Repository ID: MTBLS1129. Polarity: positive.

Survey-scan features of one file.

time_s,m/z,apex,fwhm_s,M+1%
220,798.938,2.9e3,3,129
220,371.264,2.7e3,21,-
220,958.921,2.8e3,2,-
221,799.106,3.6e3,3,88
221,753.471,2.6e3,1,-
221,711.395,2.6e3,2,106
222,257.975,5.6e3,11,-
222,703.574,5.1e3,25,-
222,740.413,3.9e3,3,-
222,282.907,3.1e3,3,-
222,735.468,3.1e3,5,-
222,523.002,2.6e3,2,-
222,81.521,8.5e3,91,-
222,734.464,3.1e3,3,-
223,781.550,3.1e3,3,-
223,537.677,2.8e3,1,80
223,199.188,3.8e3,16,-
224,732.452,1.2e4,3,29
224,784.586,6.3e3,9,-
224,282.903,3.1e3,9,-
224,913.655,3.0e3,2,-
224,783.395,3.6e3,2,-
225,754.434,6.7e3,3,-
225,690.444,3.1e3,4,-
225,783.588,3.5e3,3,-
225,337.225,6.5e3,2,-
225,208.943,3.3e3,116,-
225,282.907,3.2e3,4,-
226,326.084,2.3e4,2,17
226,264.121,5.0e3,3,-
226,734.574,2.7e3,3,-
226,913.892,8.1e3,2,-
226,728.419,6.0e3,2,-
226,231.907,5.4e3,15,-
226,914.093,1.1e4,3,-
226,761.911,8.7e3,2,48
226,914.295,8.7e3,3,-
226,761.744,7.3e3,3,136
226,914.493,6.5e3,3,-
226,762.248,6.0e3,3,-
226,914.696,3.5e3,3,-
226,725.549,2.8e3,4,-
227,780.550,4.4e3,11,-
227,809.596,3.6e3,4,-
227,913.698,3.5e3,1,-
227,124.086,3.5e3,55,-
227,921.676,2.6e3,1,-
227,808.581,3.8e3,10,-
227,219.896,3.2e3,16,-
227,806.570,3.0e3,3,-
227,762.586,2.8e3,4,-
228,401.115,3.0e3,2,-
228,782.567,6.7e3,9,-
228,787.603,3.8e3,8,-
229,398.761,3.2e3,19,-
229,810.609,2.7e3,4,-
229,785.589,3.9e3,3,-
229,508.327,7.4e3,2,-
229,758.408,6.5e3,2,-
229,759.572,5.0e3,16,-
229,169.044,3.7e3,4,-
229,544.349,3.4e3,2,-
230,239.966,7.6e3,8,-
230,676.799,6.6e3,2,64
230,702.440,5.2e3,5,-
230,657.825,5.0e3,2,66
230,399.769,4.3e3,13,-
230,315.177,3.2e3,2,-
230,204.173,3.1e3,2,-
230,712.424,2.8e3,3,-
230,574.358,1.2e4,7,25
230,953.559,4.4e3,2,-
231,950.561,1.5e4,3,-
231,950.793,1.1e4,3,-
231,953.407,4.2e3,4,-
231,950.642,1.4e4,3,-
231,953.714,4.0e3,2,-
231,756.945,9.1e3,3,-
231,882.810,6.8e3,3,-
232,740.476,2.0e4,4,-
232,741.478,1.9e4,3,-
232,736.603,1.8e4,2,-
232,558.608,1.7e4,2,-
232,576.935,1.3e4,2,-
232,158.117,8.8e3,2,-
232,409.713,8.0e3,3,41
232,482.309,4.6e3,2,-
232,418.207,3.1e3,2,-
232,716.730,1.4e4,2,-
232,500.321,3.9e3,2,-
232,885.660,2.9e3,2,-
233,598.355,4.6e3,3,-
233,137.987,2.6e3,58,-
234,770.431,1.3e4,2,-
234,542.364,7.1e3,5,-
234,750.457,6.1e3,3,-
234,638.285,4.6e3,3,-
234,724.529,4.0e3,8,-
234,971.763,3.8e3,2,-
234,784.730,3.5e3,2,-
